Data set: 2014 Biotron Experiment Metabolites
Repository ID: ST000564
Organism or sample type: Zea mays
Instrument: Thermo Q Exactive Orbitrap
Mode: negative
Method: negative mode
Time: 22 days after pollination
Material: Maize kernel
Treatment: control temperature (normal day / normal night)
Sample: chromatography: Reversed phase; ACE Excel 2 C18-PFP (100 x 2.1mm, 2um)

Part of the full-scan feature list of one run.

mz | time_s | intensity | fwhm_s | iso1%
101.0241 | 678 | 7.3e4 | 9 | -
237.0742 | 678 | 5.8e4 | 6 | 9
281.0026 | 679 | 3.7e4 | 7 | -
169.0870 | 679 | 2.8e5 | 5 | 11
211.1336 | 679 | 3.5e4 | 6 | -
369.0588 | 681 | 7.1e4 | 4 | 21
96.9597 | 681 | 2.0e5 | 1 | -
140.9861 | 681 | 9.7e4 | 5 | -
91.0126 | 682 | 4.7e4 | 23 | -
217.1440 | 683 | 3.5e4 | 14 | -
146.9610 | 684 | 1.4e5 | 6 | -
75.0081 | 684 | 8.1e4 | 1 | -
184.9157 | 684 | 5.0e4 | 304 | -
96.9597 | 685 | 2.0e5 | 6 | -
140.9861 | 685 | 9.6e4 | 3 | -
187.1339 | 686 | 7.7e4 | 5 | 16
101.0241 | 686 | 7.2e4 | 6 | -
199.0972 | 686 | 6.5e4 | 6 | -
188.9512 | 686 | 2.2e5 | 7 | 9
256.9389 | 686 | 9.2e4 | 7 | -
75.0081 | 686 | 8.0e4 | 2 | -
374.2542 | 686 | 3.8e4 | 6 | 14
251.0920 | 686 | 3.6e4 | 5 | -
258.9356 | 686 | 6.3e4 | 6 | -
112.9540 | 686 | 5.7e4 | 9 | -
324.9256 | 687 | 3.2e4 | 5 | -
170.9442 | 687 | 1.1e5 | 11 | -
75.0081 | 687 | 8.2e4 | 2 | -
78.9585 | 687 | 3.1e4 | 39 | -
140.9861 | 688 | 9.8e4 | 2 | -
91.0265 | 688 | 3.4e4 | 14 | -
112.9539 | 689 | 5.8e4 | 7 | -
96.9597 | 690 | 1.9e5 | 2 | -
129.0194 | 690 | 3.6e4 | 16 | -
259.1907 | 690 | 5.2e4 | 4 | 19
140.9861 | 691 | 1.1e5 | 4 | -
221.0815 | 691 | 1.4e5 | 9 | 14
75.0081 | 692 | 7.9e4 | 3 | -
289.0695 | 692 | 4.0e4 | 9 | -
96.9597 | 693 | 1.9e5 | 3 | -
315.1815 | 693 | 8.2e4 | 4 | -
285.2069 | 693 | 7.5e4 | 16 | -
140.9861 | 693 | 1.1e5 | 9 | -
75.0081 | 694 | 8.3e4 | 5 | -
170.9442 | 695 | 1.2e5 | 105 | -
113.0178 | 695 | 5.8e4 | 6 | -
117.9287 | 695 | 5.9e4 | 469 | -
112.9724 | 696 | 6.6e4 | 1 | -
112.9532 | 696 | 5.7e4 | 6 | -
112.9822 | 696 | 1.4e5 | 110 | -
90.9936 | 697 | 4.6e4 | 4 | -
112.9598 | 697 | 3.0e4 | 6 | -
132.8678 | 697 | 1.9e5 | 105 | -
333.1288 | 698 | 3.7e4 | 4 | -
265.1420 | 698 | 1.1e5 | 4 | 18
75.0081 | 698 | 8.4e4 | 2 | -
171.1027 | 698 | 5.5e4 | 10 | -
96.9597 | 699 | 1.9e5 | 6 | -
387.2860 | 699 | 1.1e5 | 6 | 29
330.9794 | 699 | 1.2e5 | 8 | 9
247.0587 | 699 | 8.9e4 | 6 | 14
357.0924 | 699 | 3.3e4 | 4 | -
179.0712 | 700 | 2.7e5 | 6 | 10
146.9610 | 700 | 1.2e5 | 55 | -
75.0081 | 700 | 8.5e4 | 7 | -
112.0040 | 700 | 3.4e4 | 145 | -
395.2112 | 701 | 9.2e4 | 5 | 21
360.2751 | 701 | 4.6e4 | 5 | -
96.9597 | 702 | 1.9e5 | 8 | -
140.9861 | 702 | 1.1e5 | 2 | -
113.0105 | 703 | 3.4e4 | 2 | -
270.2072 | 704 | 4.8e4 | 4 | 20
129.0194 | 704 | 3.9e4 | 36 | -
113.1102 | 704 | 3.6e4 | 9 | -
112.9599 | 705 | 3.1e4 | 8 | -
485.0190 | 705 | 1.6e5 | 6 | 31
207.1025 | 705 | 1.2e5 | 5 | 15
251.0920 | 705 | 1.1e5 | 5 | 11
252.1005 | 705 | 3.3e4 | 4 | -
553.0061 | 705 | 3.4e4 | 5 | 35
330.2367 | 706 | 1.5e5 | 5 | 12
253.1442 | 706 | 1.1e5 | 5 | 13
397.2209 | 706 | 1.3e5 | 6 | 24
321.1312 | 706 | 3.3e4 | 4 | -
91.0266 | 706 | 3.1e4 | 5 | -
883.2293 | 707 | 6.1e4 | 5 | 50
465.2073 | 707 | 4.0e4 | 5 | 35
929.2327 | 707 | 3.5e4 | 3 | 39
112.9542 | 707 | 6.0e4 | 4 | -
75.0080 | 708 | 7.7e4 | 2 | -
91.0127 | 709 | 4.3e4 | 15 | -
75.0081 | 709 | 7.7e4 | 2 | -
112.9596 | 710 | 3.6e4 | 2 | -
93.0075 | 710 | 1.1e5 | 12 | -
681.4208 | 710 | 4.0e5 | 4 | 43
96.9597 | 710 | 1.8e5 | 2 | -
749.4090 | 710 | 5.3e4 | 4 | 46
140.9861 | 711 | 1.1e5 | 9 | -
205.0868 | 711 | 4.9e4 | 7 | -
96.9597 | 712 | 1.8e5 | 3 | -
146.9235 | 712 | 4.0e4 | 68 | -
112.9600 | 712 | 3.1e4 | 5 | -
113.0104 | 713 | 3.5e4 | 2 | -
293.1792 | 713 | 3.1e4 | 5 | -
311.1862 | 713 | 7.1e4 | 5 | 21
193.0868 | 714 | 6.4e4 | 5 | -
588.8966 | 714 | 3.7e4 | 113 | -
140.9861 | 715 | 1.1e5 | 3 | -
75.0081 | 715 | 8.1e4 | 5 | -
331.0424 | 715 | 7.3e4 | 6 | -
360.2750 | 715 | 4.6e4 | 10 | 22
90.9939 | 715 | 3.6e4 | 2 | -
313.1652 | 716 | 3.9e4 | 5 | -
374.9058 | 716 | 5.6e4 | 192 | -
187.1339 | 717 | 9.9e4 | 10 | -
75.0081 | 717 | 7.9e4 | 12 | -
287.2228 | 719 | 4.4e4 | 6 | 23
112.9725 | 720 | 8.3e4 | 3 | -
331.2482 | 720 | 7.2e4 | 5 | 23
112.9533 | 720 | 5.9e4 | 1 | -
113.0164 | 720 | 5.0e4 | 6 | -
90.9938 | 720 | 4.5e4 | 2 | -
285.2069 | 720 | 9.1e4 | 6 | 20
307.1548 | 721 | 3.3e4 | 5 | 16
249.9636 | 722 | 1.0e5 | 320 | -
90.9804 | 722 | 3.3e4 | 1 | -
113.0241 | 722 | 6.6e4 | 235 | -
376.2259 | 722 | 3.7e4 | 4 | -
241.1444 | 722 | 3.1e4 | 10 | -
593.2722 | 723 | 1.1e5 | 4 | 36
113.0174 | 723 | 5.9e4 | 9 | -
296.9973 | 724 | 4.5e4 | 5 | -
285.1167 | 725 | 8.0e4 | 5 | 16
96.9597 | 725 | 1.9e5 | 5 | -
360.2752 | 726 | 2.9e5 | 5 | 23
101.0241 | 727 | 7.7e4 | 50 | -
112.9532 | 727 | 5.5e4 | 5 | -
201.1492 | 727 | 4.3e4 | 5 | -
257.1753 | 728 | 6.6e4 | 4 | 20
93.0075 | 728 | 1.0e5 | 18 | -
287.2227 | 729 | 6.9e4 | 4 | 18
113.0173 | 729 | 5.7e4 | 4 | -
112.9547 | 729 | 4.5e4 | 5 | -
473.1815 | 729 | 3.6e4 | 5 | 49
112.9533 | 730 | 5.4e4 | 2 | -
91.0129 | 730 | 4.0e4 | 7 | -
98.0243 | 730 | 5.5e4 | 161 | -
112.9597 | 730 | 3.3e4 | 6 | -
279.1601 | 731 | 6.0e4 | 5 | 18
112.9723 | 731 | 6.8e4 | 5 | -
593.2720 | 732 | 3.7e4 | 4 | 39
379.2094 | 732 | 3.6e4 | 12 | -
356.2440 | 732 | 3.3e4 | 9 | -
177.0921 | 732 | 9.7e4 | 5 | 14
429.1498 | 733 | 1.9e5 | 5 | 19
221.1539 | 733 | 7.2e4 | 5 | -
312.2262 | 733 | 3.6e4 | 21 | 15
96.9597 | 733 | 1.8e5 | 7 | -
497.1387 | 733 | 5.0e4 | 4 | 25
220.1456 | 733 | 3.9e4 | 6 | -
92.0066 | 734 | 2.2e5 | 60 | -
236.1048 | 734 | 8.5e4 | 5 | -
273.2073 | 734 | 3.9e4 | 5 | -
269.1759 | 734 | 3.1e4 | 10 | -
75.0081 | 734 | 8.3e4 | 9 | -
360.2752 | 735 | 1.8e5 | 6 | 22
285.2069 | 735 | 1.3e5 | 7 | -
251.1322 | 736 | 7.2e4 | 5 | -
377.1574 | 737 | 8.6e4 | 5 | 22
112.9545 | 737 | 5.1e4 | 6 | -
518.2528 | 737 | 5.7e4 | 4 | 24
142.9817 | 737 | 5.5e4 | 53 | -
444.9717 | 737 | 3.5e5 | 9 | 10
380.9757 | 738 | 7.6e4 | 9 | -
207.1386 | 739 | 7.8e4 | 7 | -
101.0241 | 739 | 7.3e4 | 34 | -
533.3485 | 739 | 4.2e4 | 5 | 41
91.0127 | 739 | 4.6e4 | 2 | -
90.9800 | 740 | 3.3e4 | 23 | -
96.9597 | 741 | 1.6e5 | 2 | -
140.9861 | 741 | 1.4e5 | 41 | -
113.0177 | 741 | 5.6e4 | 4 | -
358.2598 | 741 | 3.4e4 | 3 | -
91.0260 | 741 | 3.2e4 | 7 | -
661.2753 | 741 | 6.6e4 | 27 | -
313.2386 | 743 | 2.4e5 | 16 | -
287.2229 | 743 | 1.5e5 | 5 | 20
355.2099 | 743 | 3.5e4 | 3 | -
75.0081 | 743 | 8.6e4 | 10 | -
381.2259 | 743 | 4.7e4 | 16 | 27
100.9333 | 743 | 3.7e4 | 64 | -
789.3521 | 744 | 1.2e5 | 4 | 46
113.0165 | 744 | 5.1e4 | 7 | -
857.3409 | 744 | 3.4e4 | 4 | 46
112.9533 | 744 | 5.5e4 | 4 | -
90.9937 | 745 | 4.5e4 | 12 | -
355.1763 | 745 | 3.4e4 | 3 | -
455.2417 | 746 | 3.6e4 | 5 | -
663.2753 | 746 | 3.0e5 | 4 | 30
731.2651 | 746 | 9.2e4 | 4 | 30
799.2493 | 746 | 4.2e4 | 2 | 25
518.2526 | 746 | 3.4e4 | 4 | -
96.9597 | 747 | 1.7e5 | 6 | -
399.0084 | 747 | 3.5e4 | 6 | -
368.9766 | 747 | 1.1e5 | 10 | -
435.2967 | 747 | 7.0e4 | 5 | 31
317.9511 | 747 | 5.7e4 | 185 | -
475.0283 | 747 | 2.5e5 | 8 | 26
412.9665 | 747 | 2.4e5 | 9 | 11
75.0081 | 747 | 7.1e4 | 2 | -
343.2119 | 747 | 6.0e4 | 5 | -
531.2724 | 747 | 5.5e4 | 4 | -
397.0116 | 748 | 8.9e4 | 7 | -
325.2020 | 748 | 3.6e4 | 27 | -
697.3656 | 750 | 7.8e4 | 5 | 34
285.2068 | 751 | 1.5e5 | 5 | 16
185.1180 | 751 | 5.1e4 | 11 | -
91.0126 | 751 | 4.7e4 | 13 | -
287.2228 | 751 | 1.5e5 | 4 | 19
355.2100 | 751 | 3.4e4 | 5 | -
301.2378 | 751 | 3.3e4 | 5 | -
96.9597 | 752 | 1.7e5 | 7 | -
112.9538 | 752 | 5.8e4 | 5 | -
277.1808 | 752 | 3.7e4 | 5 | 24
474.2619 | 753 | 8.8e4 | 4 | 28
281.0621 | 753 | 7.0e4 | 6 | -
520.9094 | 753 | 6.4e4 | 167 | -
358.2597 | 753 | 3.7e4 | 8 | -
92.0066 | 753 | 2.0e5 | 3 | -
314.2415 | 754 | 5.3e4 | 7 | -
505.2567 | 754 | 1.5e5 | 5 | 27
789.3524 | 754 | 9.0e4 | 4 | 36
573.2441 | 754 | 3.2e4 | 2 | -
721.3650 | 754 | 3.5e5 | 4 | 41
424.2469 | 755 | 3.3e4 | 3 | 30
731.2652 | 755 | 3.1e4 | 4 | 44
75.0081 | 756 | 7.6e4 | 5 | -
142.9817 | 756 | 7.1e4 | 8 | -
663.2752 | 756 | 1.0e5 | 4 | 35
309.1706 | 757 | 3.5e5 | 5 | 17
112.9727 | 757 | 9.0e4 | 4 | -
271.1915 | 757 | 6.2e4 | 6 | 16
377.1582 | 757 | 6.0e4 | 5 | 24
90.9938 | 757 | 4.7e4 | 22 | -
327.2179 | 758 | 1.1e5 | 12 | 23
481.0418 | 758 | 3.7e4 | 4 | 32
307.1583 | 758 | 3.3e4 | 5 | -
113.0171 | 759 | 6.1e4 | 6 | -
91.0260 | 759 | 3.2e4 | 12 | -
420.2494 | 759 | 7.1e4 | 5 | 31
488.2370 | 759 | 3.1e4 | 4 | -
75.0081 | 759 | 7.6e4 | 15 | -
241.1443 | 759 | 3.6e4 | 5 | -
476.2786 | 760 | 2.0e5 | 7 | 30
249.1493 | 760 | 5.4e4 | 6 | -
544.2655 | 760 | 3.4e4 | 5 | -
450.2619 | 760 | 3.4e4 | 3 | 38
524.2993 | 760 | 3.3e4 | 5 | 39
112.9987 | 760 | 3.1e5 | 47 | -
93.0075 | 760 | 1.0e5 | 26 | -
98.9555 | 760 | 6.9e4 | 146 | -
285.2068 | 761 | 1.4e5 | 8 | -
92.0066 | 761 | 2.2e5 | 28 | -
474.2619 | 761 | 2.0e5 | 4 | -
201.1492 | 761 | 3.4e4 | 11 | -
96.9597 | 762 | 1.7e5 | 5 | -
697.3652 | 762 | 5.3e4 | 4 | -
542.2501 | 762 | 1.6e5 | 5 | 31
610.2360 | 762 | 7.1e4 | 5 | 28
481.2569 | 762 | 6.8e4 | 6 | 32
475.2652 | 762 | 5.2e4 | 4 | -
630.3023 | 763 | 7.0e4 | 5 | 40
113.0172 | 763 | 5.1e4 | 2 | -
562.3152 | 763 | 3.8e5 | 5 | 30
571.2876 | 763 | 4.8e4 | 4 | 31
195.1389 | 763 | 3.8e4 | 4 | -
597.3051 | 763 | 3.1e4 | 5 | 42
307.1159 | 763 | 1.2e5 | 5 | 15
415.3169 | 763 | 3.3e4 | 6 | -
128.9597 | 765 | 5.2e4 | 365 | -
512.2984 | 766 | 6.7e4 | 5 | 27
365.1396 | 766 | 3.5e4 | 9 | -
193.0867 | 766 | 3.2e4 | 5 | -
311.1862 | 767 | 3.2e5 | 5 | 20
215.1651 | 767 | 5.7e4 | 4 | -
379.1736 | 767 | 4.3e4 | 4 | 22
93.0075 | 767 | 8.8e4 | 5 | -
469.1098 | 768 | 6.3e4 | 5 | 21
537.0981 | 768 | 3.2e4 | 3 | -
401.1224 | 768 | 1.8e5 | 5 | 16
112.9539 | 768 | 5.5e4 | 9 | -
713.3511 | 769 | 1.5e5 | 4 | 40
142.9817 | 769 | 7.1e4 | 11 | -
677.3731 | 769 | 6.6e4 | 5 | 49
943.5299 | 769 | 4.2e4 | 4 | 64
859.3578 | 770 | 3.0e5 | 4 | 39
927.3421 | 770 | 7.4e4 | 4 | 42
450.2619 | 770 | 6.3e4 | 6 | -
781.3390 | 770 | 5.7e4 | 4 | -
775.3511 | 770 | 5.0e4 | 3 | 36
388.3071 | 770 | 3.3e4 | 5 | 21
631.3049 | 770 | 3.1e4 | 6 | -
93.0075 | 771 | 1.0e5 | 165 | -
971.5579 | 771 | 3.7e4 | 3 | 48
142.9816 | 771 | 6.4e4 | 4 | -
630.3020 | 771 | 9.6e4 | 6 | -
98.9554 | 771 | 7.1e4 | 21 | -
100.9606 | 771 | 6.5e4 | 66 | -
271.1915 | 771 | 4.6e4 | 5 | -
564.3211 | 771 | 3.4e4 | 4 | -
429.1495 | 772 | 1.7e5 | 5 | 24
75.0080 | 772 | 7.1e4 | 8 | -
113.0178 | 772 | 5.2e4 | 10 | -
407.1681 | 772 | 3.3e4 | 3 | -
522.2735 | 772 | 3.1e4 | 4 | -
87.0082 | 772 | 2.1e5 | 23 | 4
89.0240 | 772 | 2.0e5 | 178 | -
542.2500 | 772 | 9.5e4 | 5 | 32
459.2018 | 773 | 1.9e5 | 4 | 34
287.2229 | 773 | 1.1e5 | 5 | 16
449.1740 | 773 | 6.0e4 | 5 | 35
112.9544 | 773 | 5.1e4 | 2 | -
497.1385 | 773 | 4.6e4 | 5 | 17
610.2373 | 773 | 3.5e4 | 6 | -
521.2703 | 773 | 1.4e5 | 6 | -
505.1508 | 773 | 6.0e4 | 28 | 29
383.2406 | 774 | 2.9e5 | 5 | 18
451.2286 | 774 | 7.5e4 | 4 | -
112.9531 | 774 | 5.2e4 | 2 | -
285.2068 | 774 | 1.3e5 | 7 | 18
379.2094 | 775 | 4.3e4 | 9 | -
140.9861 | 775 | 1.4e5 | 18 | -
571.2872 | 775 | 1.1e5 | 4 | 32
494.9692 | 775 | 3.7e5 | 12 | 11
96.9597 | 775 | 1.5e5 | 7 | -
597.3049 | 775 | 7.4e4 | 5 | 30
417.2859 | 775 | 4.6e4 | 4 | -
358.2598 | 776 | 9.5e4 | 5 | 21
430.9726 | 776 | 7.2e4 | 12 | -
337.1188 | 776 | 5.7e4 | 33 | -
112.9542 | 777 | 5.8e4 | 4 | -
113.0180 | 777 | 5.4e4 | 4 | -
362.2909 | 777 | 3.8e4 | 6 | -
238.0720 | 777 | 3.2e4 | 5 | -
113.1102 | 778 | 3.3e4 | 3 | -
297.1526 | 779 | 2.6e5 | 9 | 18
101.0241 | 779 | 7.6e4 | 31 | -
214.0508 | 779 | 7.0e4 | 4 | -
127.0150 | 779 | 8.5e4 | 139 | -
140.9861 | 780 | 1.4e5 | 10 | -
606.3009 | 780 | 3.1e4 | 6 | -
544.2647 | 780 | 3.3e5 | 4 | 28
281.0620 | 780 | 2.3e5 | 6 | 9
538.3148 | 780 | 1.7e5 | 9 | -
612.2527 | 780 | 1.1e5 | 4 | 36
144.9234 | 780 | 5.3e4 | 322 | -
680.2408 | 780 | 4.4e4 | 4 | -
277.1439 | 781 | 1.2e5 | 8 | -
113.0170 | 781 | 5.0e4 | 2 | -
539.3186 | 781 | 4.9e4 | 7 | -
859.3578 | 781 | 2.4e5 | 5 | 42
713.3511 | 781 | 1.4e5 | 4 | 35
249.1493 | 781 | 7.1e4 | 5 | 22
927.3414 | 781 | 6.9e4 | 4 | 46
677.3748 | 781 | 6.6e4 | 4 | 46
781.3395 | 781 | 4.9e4 | 4 | 45
249.1130 | 782 | 3.7e4 | 5 | -
112.9537 | 783 | 5.3e4 | 6 | -
643.2484 | 783 | 9.8e4 | 6 | 26
417.2856 | 783 | 4.0e4 | 4 | 29
711.2363 | 783 | 3.8e4 | 5 | -
575.2609 | 783 | 3.1e5 | 6 | 28
75.0080 | 783 | 7.1e4 | 6 | -
819.5272 | 783 | 4.2e4 | 72 | -
383.2406 | 784 | 2.6e5 | 4 | 23
263.1649 | 784 | 8.7e4 | 6 | 16
431.2207 | 784 | 7.6e4 | 10 | 26
451.2287 | 785 | 7.1e4 | 5 | 24
295.1550 | 785 | 1.4e5 | 5 | 16
597.3049 | 786 | 3.3e4 | 5 | -
112.9725 | 788 | 8.8e4 | 13 | -
98.9554 | 788 | 6.8e4 | 9 | -
90.9938 | 788 | 4.8e4 | 21 | -
279.1636 | 788 | 4.3e4 | 6 | -
112.9546 | 789 | 4.5e4 | 10 | -
748.2285 | 789 | 3.9e4 | 4 | -
680.2415 | 789 | 9.4e4 | 4 | 31
612.2528 | 789 | 2.5e5 | 4 | 31
96.9597 | 789 | 1.5e5 | 5 | -
559.3108 | 789 | 1.2e5 | 4 | 33
534.2375 | 789 | 4.7e4 | 4 | 27
699.3816 | 791 | 2.4e5 | 4 | 38
767.3703 | 791 | 5.7e4 | 3 | 34
113.0175 | 791 | 5.4e4 | 12 | -
311.2226 | 793 | 2.9e5 | 12 | -
313.2386 | 793 | 1.7e5 | 6 | 18
556.2983 | 793 | 4.2e4 | 5 | 33
377.1617 | 793 | 1.8e5 | 5 | 22
75.0081 | 793 | 7.2e4 | 166 | -
445.1495 | 793 | 5.7e4 | 5 | 20
